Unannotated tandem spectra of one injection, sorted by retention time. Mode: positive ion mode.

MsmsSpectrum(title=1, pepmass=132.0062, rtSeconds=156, mz_array=[77.0108,84.9615,95.0178,102.9735,112.0313,112.9678,121.9926,126.9236,129.1519,130.0342], intensity_array=[0.101,1.000,0.115,0.267,0.132,0.103,0.135,0.129,0.098,0.126])

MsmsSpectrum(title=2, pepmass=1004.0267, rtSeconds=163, mz_array=[115.0308,381.9368,448.9366,543.9614,554.1837,573.6050,579.7966,943.2993,943.9897,945.0101], intensity_array=[0.064,0.099,0.085,0.080,0.073,0.075,0.073,0.113,1.000,0.179])

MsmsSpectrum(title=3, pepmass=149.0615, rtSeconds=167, mz_array=[84.9606,86.9565,102.9695,105.9634,116.9718,128.0126,129.9496,130.9681,132.0072,137.9535], intensity_array=[1.000,0.057,0.078,0.057,0.043,0.043,0.045,0.118,0.068,0.041])

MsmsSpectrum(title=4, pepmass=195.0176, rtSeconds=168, mz_array=[84.9612,109.9623,130.9684,135.0462,136.9557,158.1057,160.9112,167.0253,168.8350,171.9584], intensity_array=[1.000,0.647,0.942,0.824,0.735,0.677,0.735,0.750,0.809,0.765])

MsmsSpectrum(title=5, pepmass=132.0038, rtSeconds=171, mz_array=[84.9599,85.0655,90.9020,103.9771,104.0102,113.9600,115.0725,122.0190,124.9774,129.0344], intensity_array=[1.000,0.093,0.096,0.104,0.244,0.087,0.087,0.079,0.104,0.143])

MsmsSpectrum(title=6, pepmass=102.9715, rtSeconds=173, mz_array=[79.0192,88.0235,89.0218,97.0013,97.0295,100.0321], intensity_array=[0.251,1.000,0.028,0.053,0.545,0.041])

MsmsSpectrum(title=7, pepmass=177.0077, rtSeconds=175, mz_array=[100.9928,112.9934,116.9761,119.0503,122.0217,131.0048,147.9483,149.0142,158.9584,167.0561], intensity_array=[0.454,0.270,0.428,0.474,0.270,0.579,0.257,1.000,0.270,0.276])

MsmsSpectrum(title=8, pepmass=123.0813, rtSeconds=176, mz_array=[79.0204,79.0552,83.0252,84.0157,88.0256,97.0299,123.0815], intensity_array=[0.050,0.056,0.021,0.029,0.262,0.337,1.000])

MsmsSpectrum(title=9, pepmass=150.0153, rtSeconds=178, mz_array=[84.9605,88.9518,104.0096,104.9960,105.0712,122.0170,132.0033,135.0333,136.0392,150.0160], intensity_array=[0.398,0.112,0.289,0.106,0.112,0.119,0.447,0.112,0.143,1.000])

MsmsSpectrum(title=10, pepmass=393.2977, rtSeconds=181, mz_array=[149.0242,192.9683,224.9708,275.9048,304.9279,316.0010,375.8852,381.3759,391.7668,393.2924], intensity_array=[0.194,0.147,0.134,0.166,0.143,0.203,0.143,0.157,0.166,1.000])

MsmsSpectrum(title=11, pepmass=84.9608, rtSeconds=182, mz_array=[83.9781,84.9601], intensity_array=[0.066,1.000])

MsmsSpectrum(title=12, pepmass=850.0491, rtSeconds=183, mz_array=[299.9272,320.9153,324.9317,476.8926,505.4014,543.9729,743.5352,808.0004,809.0098,850.0516], intensity_array=[0.157,0.081,0.076,0.082,0.073,0.061,0.067,1.000,0.064,0.151])

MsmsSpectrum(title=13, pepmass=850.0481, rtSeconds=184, mz_array=[208.9671,232.9284,299.9312,543.9605,662.6229,667.2581,675.9953,808.0013,809.0036,850.0568], intensity_array=[0.095,0.108,0.228,0.125,0.086,0.108,0.108,1.000,0.200,0.442])

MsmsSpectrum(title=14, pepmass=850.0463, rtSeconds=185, mz_array=[225.9325,226.9049,245.9347,292.9118,420.9864,655.9690,702.4038,712.4453,807.9972,809.0004], intensity_array=[0.102,0.094,0.087,0.080,0.085,0.159,0.085,0.083,1.000,0.198])

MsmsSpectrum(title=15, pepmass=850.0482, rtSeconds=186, mz_array=[175.9874,245.9372,247.9296,299.9253,363.7279,471.9745,675.9702,807.9911,808.9963,850.0450], intensity_array=[0.125,0.093,0.103,0.096,0.073,0.076,0.111,1.000,0.104,0.368])

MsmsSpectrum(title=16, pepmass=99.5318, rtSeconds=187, mz_array=[82.0667,87.0090,88.0253,97.0312], intensity_array=[0.405,0.734,1.000,0.481])

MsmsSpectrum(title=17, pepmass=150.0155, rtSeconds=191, mz_array=[111.0432,113.0473,122.1018,128.0241,131.0005,132.0052,134.0369,139.9826,146.0664,150.0141], intensity_array=[0.229,0.169,0.173,0.286,0.151,0.160,0.221,0.173,0.165,1.000])

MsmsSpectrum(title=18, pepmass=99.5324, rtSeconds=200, mz_array=[78.0014,83.0152,87.0006,90.9460,96.0103,97.0104,97.0289], intensity_array=[0.299,0.455,0.597,0.325,1.000,0.493,1.000])

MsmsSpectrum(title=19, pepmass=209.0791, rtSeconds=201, mz_array=[105.0330,125.9858,140.9610,158.9693,162.9424,162.9754,179.0070,185.0313,191.0702,209.0804], intensity_array=[0.157,0.375,0.167,0.171,0.162,0.162,0.204,0.190,0.301,1.000])

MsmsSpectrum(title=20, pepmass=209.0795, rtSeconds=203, mz_array=[84.9605,89.0615,116.9707,125.9903,149.0156,150.0658,161.9538,170.9928,175.0681,209.0807], intensity_array=[0.294,0.152,0.102,0.183,0.199,0.094,0.150,0.114,0.094,1.000])

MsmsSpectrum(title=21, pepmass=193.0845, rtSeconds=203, mz_array=[84.9598,107.9615,108.9627,123.9640,134.9664,135.0424,151.9557,169.9607,171.9592,193.0840], intensity_array=[0.210,0.649,0.229,0.361,0.259,0.356,0.298,0.283,0.302,1.000])

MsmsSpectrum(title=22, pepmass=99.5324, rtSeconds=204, mz_array=[79.0183,80.9335,86.0183,87.0047,97.0270], intensity_array=[1.000,0.452,0.881,0.381,0.977])

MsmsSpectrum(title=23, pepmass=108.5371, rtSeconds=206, mz_array=[77.9996,81.0705,85.0100,87.0048,88.9520,95.0092,95.9408,96.0100,98.0191], intensity_array=[0.043,0.134,0.199,1.000,0.080,0.217,0.094,0.507,0.134])

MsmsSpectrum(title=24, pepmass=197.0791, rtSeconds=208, mz_array=[83.0148,120.0186,123.0428,135.1179,142.9798,151.9601,162.0540,194.0686,195.0391,197.0762], intensity_array=[0.114,0.153,0.408,0.120,0.132,0.111,0.171,0.123,0.123,1.000])

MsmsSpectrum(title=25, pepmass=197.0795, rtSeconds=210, mz_array=[116.9823,123.0419,135.0232,154.9469,156.9537,173.0003,173.9748,185.0588,190.0308,197.0795], intensity_array=[0.101,0.553,0.141,0.169,0.104,0.122,0.129,0.127,0.108,1.000])

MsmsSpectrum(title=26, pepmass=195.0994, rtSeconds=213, mz_array=[83.0110,101.9511,109.9599,123.0432,135.0407,151.0525,168.0679,171.9574,172.9828,195.1007], intensity_array=[0.076,0.050,0.067,0.044,0.137,0.056,0.055,0.057,0.048,1.000])

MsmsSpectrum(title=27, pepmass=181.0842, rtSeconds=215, mz_array=[97.9705,110.0155,113.9659,123.0430,140.9607,141.9604,144.0409,159.9706,162.0302,181.0861], intensity_array=[0.183,0.167,0.217,0.347,0.153,0.203,0.173,0.617,0.173,1.000])

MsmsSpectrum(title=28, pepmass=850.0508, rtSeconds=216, mz_array=[185.9447,245.9382,248.9137,299.9305,317.9358,494.8077,602.0082,807.9986,808.9841,850.0561], intensity_array=[0.073,0.099,0.058,0.076,0.073,0.077,0.064,1.000,0.116,0.152])

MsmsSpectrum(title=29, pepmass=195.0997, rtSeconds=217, mz_array=[83.0141,109.9610,123.0395,135.0427,138.0662,139.0694,153.9469,171.9611,177.0309,195.1008], intensity_array=[0.057,0.091,0.052,0.107,0.087,0.047,0.096,0.254,0.049,1.000])

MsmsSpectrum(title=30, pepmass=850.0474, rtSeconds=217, mz_array=[240.9125,245.9404,247.9293,285.9745,362.8090,675.9758,776.9203,807.9984,809.0153,850.0540], intensity_array=[0.056,0.075,0.050,0.049,0.049,0.210,0.074,1.000,0.103,0.119])

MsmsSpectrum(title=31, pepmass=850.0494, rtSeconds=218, mz_array=[182.9716,206.9710,366.8945,463.1414,543.9583,635.9438,696.9816,808.0038,809.0012,850.0533], intensity_array=[0.119,0.104,0.099,0.110,0.095,0.092,0.100,1.000,0.151,0.134])

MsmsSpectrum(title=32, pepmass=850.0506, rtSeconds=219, mz_array=[230.9195,232.9253,332.8559,429.4651,563.9624,706.7910,785.3741,808.0040,808.9998,850.0527], intensity_array=[0.069,0.067,0.077,0.089,0.069,0.072,0.091,1.000,0.346,0.142])

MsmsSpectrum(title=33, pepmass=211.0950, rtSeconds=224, mz_array=[123.0431,125.9867,131.0025,154.0557,159.1033,162.0116,167.1186,168.9434,181.0015,211.0935], intensity_array=[1.000,0.531,0.546,0.232,0.227,0.290,0.198,0.237,0.232,0.976])

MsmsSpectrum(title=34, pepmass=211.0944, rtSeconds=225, mz_array=[84.9615,123.0422,125.9896,133.0729,139.0804,146.0615,149.0557,175.0981,188.0266,211.0926], intensity_array=[0.322,0.322,0.557,0.140,0.137,0.125,0.152,0.122,0.119,1.000])

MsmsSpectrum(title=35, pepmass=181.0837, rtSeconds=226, mz_array=[84.9605,97.9694,123.0428,123.0822,134.9443,141.9633,154.0725,159.9710,172.0185,181.0859], intensity_array=[0.157,0.160,0.304,0.139,0.120,0.256,0.120,0.291,0.123,1.000])

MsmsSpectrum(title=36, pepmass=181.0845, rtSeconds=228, mz_array=[90.9523,97.9695,109.0669,113.9666,131.9004,137.0589,149.9593,159.9718,165.9728,181.0838], intensity_array=[0.187,0.255,0.288,1.000,0.187,0.202,0.195,0.528,0.150,0.917])

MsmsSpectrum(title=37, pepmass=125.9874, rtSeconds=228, mz_array=[84.9603,88.0042,95.0490,97.0680,100.9946,102.9706,107.0834,113.9675,116.0051], intensity_array=[1.000,0.048,0.066,0.035,0.042,0.088,0.056,0.048,0.051])

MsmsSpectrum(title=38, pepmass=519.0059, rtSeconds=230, mz_array=[150.9704,381.0142,381.0646,391.0443,404.4886,428.9507,489.5070,498.4943,507.4954,507.7090], intensity_array=[0.138,0.168,0.185,0.158,0.154,0.164,0.138,0.373,1.000,0.148])

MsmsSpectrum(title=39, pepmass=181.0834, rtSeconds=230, mz_array=[84.9593,97.9697,100.9016,105.0341,113.9639,131.9772,139.9258,141.9608,159.9680,181.0845], intensity_array=[0.345,0.383,0.123,0.149,0.318,0.153,0.353,0.375,0.759,1.000])

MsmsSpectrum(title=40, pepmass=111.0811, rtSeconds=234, mz_array=[78.9996,87.0049,94.0261,96.0100,98.0068,99.0160,106.0238,107.0227,109.0209,111.0819], intensity_array=[0.224,0.859,0.208,1.000,0.138,0.281,0.119,0.235,0.149,0.724])

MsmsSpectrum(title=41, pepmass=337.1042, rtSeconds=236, mz_array=[177.0132,213.0120,215.1161,234.9908,252.9446,254.9809,287.0379,293.0337,320.3874,337.1081], intensity_array=[0.155,0.159,0.179,0.183,0.151,0.155,0.307,0.195,0.203,1.000])

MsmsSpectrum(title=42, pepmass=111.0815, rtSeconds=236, mz_array=[79.0227,87.0048,88.0247,96.0096,97.0101,97.0306,99.0143,106.0159,108.0152,111.0805], intensity_array=[0.169,1.000,0.458,0.681,0.165,0.167,0.171,0.338,0.180,0.899])

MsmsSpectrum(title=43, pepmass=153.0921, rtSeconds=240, mz_array=[107.9603,109.9610,111.0818,113.0522,129.0942,135.0794,146.9966,149.0120,151.0399,153.0943], intensity_array=[0.293,0.272,1.000,0.155,0.159,0.159,0.188,0.163,0.176,0.619])

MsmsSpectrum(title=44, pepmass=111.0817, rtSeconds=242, mz_array=[77.9978,84.0162,87.0048,88.0254,93.0686,96.0110,97.0097,97.0288,99.0123,111.0811], intensity_array=[0.159,0.165,1.000,0.219,0.174,0.726,0.546,0.271,0.259,0.902])

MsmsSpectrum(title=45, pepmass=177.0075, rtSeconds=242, mz_array=[115.0805,121.0332,125.0018,131.0054,132.9615,144.0570,146.9601,149.0144,167.0322,168.9824], intensity_array=[0.182,0.318,0.182,0.430,0.215,0.178,0.178,1.000,0.248,0.383])

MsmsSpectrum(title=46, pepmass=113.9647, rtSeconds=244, mz_array=[80.9308,86.0628,90.9476,91.0041,92.0010,94.0203,97.0646,100.0083,111.9870,113.9650], intensity_array=[0.129,0.151,0.169,0.858,0.360,0.156,0.276,1.000,0.169,0.609])

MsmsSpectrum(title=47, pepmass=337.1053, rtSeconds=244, mz_array=[115.0712,168.9900,177.0138,196.9821,202.9521,251.0767,281.0397,289.0703,330.0764,337.1062], intensity_array=[0.174,0.135,0.145,0.124,0.160,0.131,0.174,0.128,0.138,1.000])

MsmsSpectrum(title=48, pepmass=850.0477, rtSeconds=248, mz_array=[212.9183,409.4966,431.9506,621.8817,676.0100,676.9783,693.9856,807.9991,809.0040,850.0483], intensity_array=[0.060,0.061,0.056,0.059,0.060,0.053,0.067,1.000,0.197,0.144])

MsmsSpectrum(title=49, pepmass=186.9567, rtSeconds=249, mz_array=[111.0827,127.0759,127.0929,128.9516,135.9441,163.1198,163.9393,181.1248,181.9528,182.1247], intensity_array=[0.145,0.193,0.166,0.306,0.237,0.576,0.412,0.603,1.000,0.148])

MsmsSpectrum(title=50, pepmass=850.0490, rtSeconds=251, mz_array=[164.9356,208.9250,451.9443,538.9847,631.4327,675.9819,807.9990,808.1424,808.9956,850.0385], intensity_array=[0.070,0.073,0.097,0.083,0.078,0.073,1.000,0.069,0.134,0.116])

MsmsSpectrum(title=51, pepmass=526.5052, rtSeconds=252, mz_array=[157.0167,190.9545,247.9330,267.1195,284.0774,299.1335,309.3314,326.3300,392.4349,431.8677], intensity_array=[0.612,0.836,1.000,0.567,0.762,0.731,0.672,0.731,0.851,0.672])

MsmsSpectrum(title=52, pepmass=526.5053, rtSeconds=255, mz_array=[115.9610,139.0081,169.9390,267.0725,275.1366,288.9684,295.9786,364.3780,449.8299,482.3888], intensity_array=[0.808,0.942,0.808,0.904,0.827,0.962,0.846,0.808,0.846,1.000])

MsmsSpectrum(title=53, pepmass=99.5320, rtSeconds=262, mz_array=[79.0206,87.0053,88.0232,90.9310,95.0089,96.0114,97.0105,97.0283], intensity_array=[0.148,1.000,0.173,0.070,0.140,0.206,0.161,0.691])

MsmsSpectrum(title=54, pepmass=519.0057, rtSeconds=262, mz_array=[174.9981,183.9568,262.9490,265.0840,433.4876,462.7618,480.6974,498.4935,507.5008,508.0104], intensity_array=[0.181,0.181,0.193,0.177,0.245,0.174,0.189,0.396,1.000,0.166])

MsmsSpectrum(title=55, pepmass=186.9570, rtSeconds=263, mz_array=[125.0998,127.0743,127.0930,128.9510,145.1009,145.9320,163.1145,163.9428,181.1263,181.9527], intensity_array=[0.269,0.285,0.424,0.275,0.204,0.207,1.000,0.518,0.227,0.793])

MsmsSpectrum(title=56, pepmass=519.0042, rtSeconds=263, mz_array=[173.9780,229.0400,456.9212,458.9391,477.9009,480.4944,498.4895,498.9923,507.4967,507.9934], intensity_array=[0.208,0.186,0.197,0.186,0.219,0.372,1.000,0.375,0.543,0.208])

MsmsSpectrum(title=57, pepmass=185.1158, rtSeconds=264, mz_array=[75.0274,98.9684,128.9563,145.1078,159.9697,160.9734,163.1147,181.1246,181.9526,185.1162], intensity_array=[0.178,0.215,0.272,0.165,0.207,0.160,1.000,0.581,0.393,0.995])

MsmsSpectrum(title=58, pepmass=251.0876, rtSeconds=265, mz_array=[84.9374,112.9924,117.0902,121.0407,131.0023,132.9081,155.9742,209.0377,243.0523,251.0900], intensity_array=[0.145,0.135,0.129,0.162,0.168,0.185,0.135,0.178,0.178,1.000])

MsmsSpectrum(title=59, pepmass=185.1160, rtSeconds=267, mz_array=[79.0233,113.9659,127.0937,144.9920,145.1046,163.1159,163.9415,181.1044,181.1250,185.1168], intensity_array=[0.100,0.157,0.133,0.108,0.201,0.637,0.189,0.100,0.226,1.000])

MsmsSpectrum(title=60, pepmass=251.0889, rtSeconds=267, mz_array=[131.0010,168.9808,177.0723,189.1304,193.0897,202.9666,204.0770,206.0313,207.0398,251.0911], intensity_array=[0.240,0.099,0.116,0.124,0.101,0.104,0.116,0.149,0.157,1.000])

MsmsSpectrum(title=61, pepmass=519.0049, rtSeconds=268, mz_array=[305.2451,319.8713,361.0705,436.9661,451.4791,454.1109,498.4883,498.6839,498.9887,507.4957], intensity_array=[0.248,0.243,0.282,0.213,0.223,0.233,1.000,0.248,0.277,0.475])

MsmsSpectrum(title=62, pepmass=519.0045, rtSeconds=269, mz_array=[197.1339,346.4140,362.9511,417.0395,471.1106,482.8828,490.9288,498.4821,499.4790,507.4979], intensity_array=[0.182,0.175,0.302,0.175,0.155,0.187,0.175,0.639,0.234,1.000])

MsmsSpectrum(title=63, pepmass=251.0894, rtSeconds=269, mz_array=[139.0191,140.8899,191.0640,200.1074,201.9856,206.0537,212.0059,219.0867,223.0219,251.0882], intensity_array=[0.168,0.168,0.184,0.146,0.143,0.149,0.146,0.143,0.181,1.000])

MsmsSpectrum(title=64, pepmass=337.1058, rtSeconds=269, mz_array=[131.0057,228.9295,241.8668,262.9263,268.0469,283.0616,289.0864,315.6718,331.2090,337.1064], intensity_array=[0.168,0.203,0.168,0.228,0.284,0.155,0.159,0.168,0.220,1.000])

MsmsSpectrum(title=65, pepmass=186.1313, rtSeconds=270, mz_array=[84.9599,127.0780,135.9490,145.1030,163.1163,163.9426,164.1089,181.1227,181.9514,186.1291], intensity_array=[0.213,0.145,0.150,0.305,1.000,0.226,0.223,0.221,0.322,0.198])

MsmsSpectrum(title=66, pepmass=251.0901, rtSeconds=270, mz_array=[133.0070,142.9611,163.0819,165.9818,192.9963,198.0164,200.9685,230.9501,242.9578,251.0880], intensity_array=[0.106,0.095,0.134,0.106,0.098,0.092,0.126,0.098,0.101,1.000])

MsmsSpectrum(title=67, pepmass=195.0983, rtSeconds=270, mz_array=[98.9832,109.9576,115.9875,118.0759,123.0821,135.0447,153.9558,169.0520,185.0227,195.0977], intensity_array=[0.120,0.185,0.132,0.147,0.167,0.185,0.126,0.120,0.126,1.000])

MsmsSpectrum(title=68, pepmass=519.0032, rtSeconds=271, mz_array=[250.9171,391.0854,410.0078,413.9572,451.4917,462.9994,467.8275,498.4988,507.5023,508.0075], intensity_array=[0.172,0.169,0.180,0.202,0.229,0.187,0.183,0.554,1.000,0.273])

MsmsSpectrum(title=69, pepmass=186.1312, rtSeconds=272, mz_array=[100.9324,109.0662,128.9541,145.1037,146.9614,153.9539,163.1165,163.9397,181.1224,186.1287], intensity_array=[0.161,0.208,0.121,0.130,0.214,0.128,1.000,0.102,0.310,0.252])

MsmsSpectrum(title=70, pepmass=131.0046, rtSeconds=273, mz_array=[78.9977,80.9943,93.0201,99.0281,108.0378,112.9902,113.0611,120.0235,121.9662,122.0204], intensity_array=[0.456,0.264,0.242,0.236,0.253,0.357,0.225,0.214,1.000,0.852])

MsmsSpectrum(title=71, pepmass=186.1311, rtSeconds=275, mz_array=[75.0277,128.9512,145.1051,145.9285,146.9608,163.1160,163.9431,181.1277,181.9483,186.1288], intensity_array=[0.148,0.131,0.266,0.106,0.143,1.000,0.144,0.128,0.272,0.098])

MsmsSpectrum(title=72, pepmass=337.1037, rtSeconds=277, mz_array=[124.0464,158.9289,166.9781,201.9151,237.9890,253.0082,261.0406,289.0828,308.9016,337.1053], intensity_array=[0.107,0.202,0.104,0.138,0.109,0.121,0.124,0.118,0.121,1.000])

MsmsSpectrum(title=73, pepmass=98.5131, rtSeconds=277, mz_array=[84.9615,87.0037,96.0109,96.8753], intensity_array=[0.174,0.430,1.000,0.054])

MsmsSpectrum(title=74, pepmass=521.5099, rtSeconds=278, mz_array=[95.0149,139.0060,280.1069,384.3858,413.0269,489.5662,498.4917,499.0020,502.2664,507.4964], intensity_array=[0.199,0.191,0.155,0.231,0.181,0.173,1.000,0.162,0.159,0.747])

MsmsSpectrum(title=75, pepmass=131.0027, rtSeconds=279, mz_array=[90.9019,104.0084,112.0271,113.0254,113.9644,120.0265,120.0559,121.0345,121.9689,127.0183], intensity_array=[0.471,0.439,0.310,0.297,0.458,0.677,0.329,0.497,1.000,0.271])

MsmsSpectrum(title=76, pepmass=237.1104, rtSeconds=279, mz_array=[123.0440,137.0601,167.0197,167.9570,180.1151,183.9143,194.0211,224.9501,231.9951,237.1122], intensity_array=[0.335,0.113,0.128,0.149,0.143,0.140,0.174,0.122,0.159,1.000])

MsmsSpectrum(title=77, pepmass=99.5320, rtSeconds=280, mz_array=[87.0035,96.0107], intensity_array=[1.000,0.395])

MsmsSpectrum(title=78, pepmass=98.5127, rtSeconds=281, mz_array=[78.0005,87.0057,95.0096,96.0106,96.0741], intensity_array=[0.125,0.773,0.150,1.000,0.072])

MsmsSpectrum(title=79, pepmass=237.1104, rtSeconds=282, mz_array=[84.9633,123.0452,138.0197,165.0882,177.0031,178.0659,191.0551,210.9220,219.9370,237.1094], intensity_array=[0.089,0.149,0.093,0.118,0.085,0.100,0.087,0.114,0.093,1.000])

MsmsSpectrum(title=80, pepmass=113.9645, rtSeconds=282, mz_array=[92.0024,100.0098,104.0646,110.0174,113.9651], intensity_array=[0.162,0.259,0.102,0.194,1.000])

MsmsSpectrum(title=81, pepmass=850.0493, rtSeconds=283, mz_array=[141.0002,245.9392,248.9228,387.9776,543.9550,676.9851,748.9076,807.9988,808.9958,850.0607], intensity_array=[0.063,0.140,0.081,0.068,0.073,0.071,0.060,1.000,0.094,0.169])

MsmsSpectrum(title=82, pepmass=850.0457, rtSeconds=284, mz_array=[226.9981,356.3740,359.9580,401.2488,451.9484,506.2182,543.9628,808.0000,809.0028,850.0468], intensity_array=[0.062,0.063,0.070,0.061,0.073,0.065,0.070,1.000,0.221,0.280])

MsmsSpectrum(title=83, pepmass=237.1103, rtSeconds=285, mz_array=[123.0426,143.9118,146.9947,149.0128,153.9668,178.1310,201.0452,212.9433,213.9300,237.1095], intensity_array=[0.535,0.074,0.078,0.110,0.081,0.114,0.078,0.079,0.074,1.000])

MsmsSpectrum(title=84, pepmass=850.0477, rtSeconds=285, mz_array=[227.9310,451.9513,505.5481,675.9809,695.9889,713.9450,807.8617,808.0026,808.9946,850.0486], intensity_array=[0.070,0.056,0.056,0.103,0.062,0.055,0.059,1.000,0.131,0.183])

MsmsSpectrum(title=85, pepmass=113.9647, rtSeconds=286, mz_array=[81.9996,86.9957,90.9474,91.0025,91.9999,98.0627,100.0075,103.0076,107.0253,113.9645], intensity_array=[0.169,0.173,0.185,0.457,0.256,0.150,0.146,0.161,0.169,1.000])

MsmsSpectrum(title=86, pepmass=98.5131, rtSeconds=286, mz_array=[80.0606,87.0036,88.0046,96.0110,97.0125], intensity_array=[0.027,1.000,0.097,0.516,0.105])

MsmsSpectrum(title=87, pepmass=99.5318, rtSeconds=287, mz_array=[74.9737,82.0639,88.0236,96.0106,97.0323], intensity_array=[0.233,0.108,1.000,0.292,0.408])

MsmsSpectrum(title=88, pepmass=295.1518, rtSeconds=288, mz_array=[123.0432,150.0282,179.1190,181.0846,223.0544,231.1013,252.9691,257.2398,261.0331,295.1520], intensity_array=[0.490,0.257,0.248,0.223,0.199,0.199,0.223,0.219,0.219,1.000])

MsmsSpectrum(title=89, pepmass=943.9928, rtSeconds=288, mz_array=[490.0633,591.9141,685.2974,714.2531,717.3100,759.2728,781.8566,800.8730,886.4860,943.9923], intensity_array=[0.219,0.197,0.193,0.210,0.219,0.215,0.189,0.206,0.210,1.000])

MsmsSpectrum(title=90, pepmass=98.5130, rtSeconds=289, mz_array=[87.0056,88.0250,96.0110], intensity_array=[0.671,0.141,1.000])

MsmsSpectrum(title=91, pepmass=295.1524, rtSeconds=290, mz_array=[126.9704,137.0465,181.0795,242.0245,247.0088,247.9916,252.9739,268.0296,289.0962,295.1565], intensity_array=[0.182,0.218,0.291,0.182,0.195,0.186,0.259,0.241,0.191,1.000])

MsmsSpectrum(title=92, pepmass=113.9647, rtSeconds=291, mz_array=[81.9969,82.0220,90.9513,91.0027,92.0016,93.0189,99.0266,100.0298,112.0841,113.9654], intensity_array=[0.107,0.096,0.269,1.000,0.415,0.110,0.110,0.159,0.135,0.437])

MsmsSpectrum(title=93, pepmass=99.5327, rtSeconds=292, mz_array=[80.9750,81.9369,87.0047,88.0253,96.0117,97.0273], intensity_array=[0.361,0.446,0.663,1.000,0.494,0.470])

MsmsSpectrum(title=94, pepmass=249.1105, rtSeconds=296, mz_array=[123.0408,152.0585,163.0552,190.0265,196.0401,199.0890,200.0945,203.0152,233.1166,249.1079], intensity_array=[0.146,0.107,0.132,0.157,0.118,0.102,0.121,0.104,0.107,1.000])

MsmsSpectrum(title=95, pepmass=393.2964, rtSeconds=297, mz_array=[95.0851,109.1040,181.0798,221.0437,302.0482,313.9435,317.1031,328.9203,346.1008,352.2150], intensity_array=[1.000,0.813,0.890,0.890,0.719,0.766,0.719,0.782,0.766,0.766])

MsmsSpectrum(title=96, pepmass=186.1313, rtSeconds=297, mz_array=[75.0260,127.0941,128.9856,143.9207,145.1024,163.1161,164.1208,181.1239,181.9508,186.1301], intensity_array=[0.248,0.116,0.088,0.101,0.202,1.000,0.108,0.351,0.430,0.169])

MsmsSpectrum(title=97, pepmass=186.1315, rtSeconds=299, mz_array=[75.0272,93.0381,127.0920,128.9578,145.1069,163.1156,163.9410,164.1219,181.1263,186.1300], intensity_array=[0.102,0.055,0.149,0.057,0.171,1.000,0.111,0.059,0.305,0.222])

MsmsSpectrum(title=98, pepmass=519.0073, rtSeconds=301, mz_array=[192.9093,257.0649,318.9679,368.8602,451.4954,479.3204,480.4860,498.4867,502.6730,507.4961], intensity_array=[0.142,0.174,0.142,0.215,0.183,0.159,0.251,0.177,0.150,1.000])

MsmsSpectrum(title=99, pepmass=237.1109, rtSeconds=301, mz_array=[123.0443,131.0099,133.1014,149.0056,177.0882,179.0716,188.9296,206.0547,225.0452,237.1087], intensity_array=[0.195,0.288,0.190,0.190,0.351,0.215,0.219,0.229,0.249,1.000])

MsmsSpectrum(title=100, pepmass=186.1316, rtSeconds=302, mz_array=[75.0288,107.0531,127.0939,128.0966,145.1049,163.1143,164.1194,181.1261,181.9488,186.1303], intensity_array=[0.166,0.122,0.207,0.282,0.396,1.000,0.138,0.446,0.193,0.450])

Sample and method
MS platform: maXis 4G
Run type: blank
Study: Nobel twin study blood plasma
Keywords: blood, serum, twins, NAFLD, Cirrhosis
